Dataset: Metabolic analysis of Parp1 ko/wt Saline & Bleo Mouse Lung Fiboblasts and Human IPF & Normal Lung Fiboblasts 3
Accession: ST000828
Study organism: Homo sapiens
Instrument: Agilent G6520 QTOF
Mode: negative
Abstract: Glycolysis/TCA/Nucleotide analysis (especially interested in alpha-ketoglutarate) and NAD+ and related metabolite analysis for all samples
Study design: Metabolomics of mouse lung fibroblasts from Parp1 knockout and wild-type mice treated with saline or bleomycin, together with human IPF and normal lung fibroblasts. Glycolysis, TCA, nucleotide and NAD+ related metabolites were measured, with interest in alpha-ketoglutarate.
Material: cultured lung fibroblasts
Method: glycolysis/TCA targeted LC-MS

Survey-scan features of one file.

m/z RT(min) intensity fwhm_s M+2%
444.671 11.32 4.2e3 13 -
560.588 11.32 3.8e3 14 -
442.675 11.33 3.7e3 13 -
171.027 11.37 9.0e3 13 -
218.102 11.38 3.0e4 14 2
189.039 11.38 2.2e4 14 -
128.035 11.60 1.7e4 15 -
152.995 11.60 3.7e3 17 -
305.021 11.81 1.1e4 70 -
185.022 11.81 4.6e3 17 -
142.019 11.83 6.7e3 97 -
59.014 11.86 2.9e4 108 -
286.972 11.86 3.6e3 87 -
116.971 11.90 1.4e4 88 -
181.009 11.91 5.6e3 105 -
410.985 11.91 5.5e3 62 -
141.016 11.93 1.3e5 103 -
118.969 11.95 5.3e3 78 -
387.023 11.96 6.4e3 61 -
386.940 11.98 3.7e3 72 -
223.019 11.99 9.2e3 78 -
222.935 12.01 3.9e3 104 -
304.938 12.03 4.4e3 78 -
345.013 12.04 6.7e3 65 -
328.983 12.08 7.6e3 73 -
263.012 12.11 3.9e3 79 -
246.980 12.23 1.0e4 90 -
176.983 12.31 6.8e3 153 -
450.091 12.59 1.2e4 54 -
451.088 12.61 4.8e4 52 -
135.029 12.69 7.0e3 27 -
469.098 12.84 4.2e3 62 -
165.039 12.94 4.7e3 28 -
245.042 13.01 2.5e4 18 -
175.042 13.09 6.0e3 113 -
195.050 13.12 6.5e3 14 -
437.072 13.15 3.8e3 20 -
308.097 13.27 4.9e3 14 -
217.003 13.30 5.5e3 124 -
57.035 13.39 4.0e3 21 -
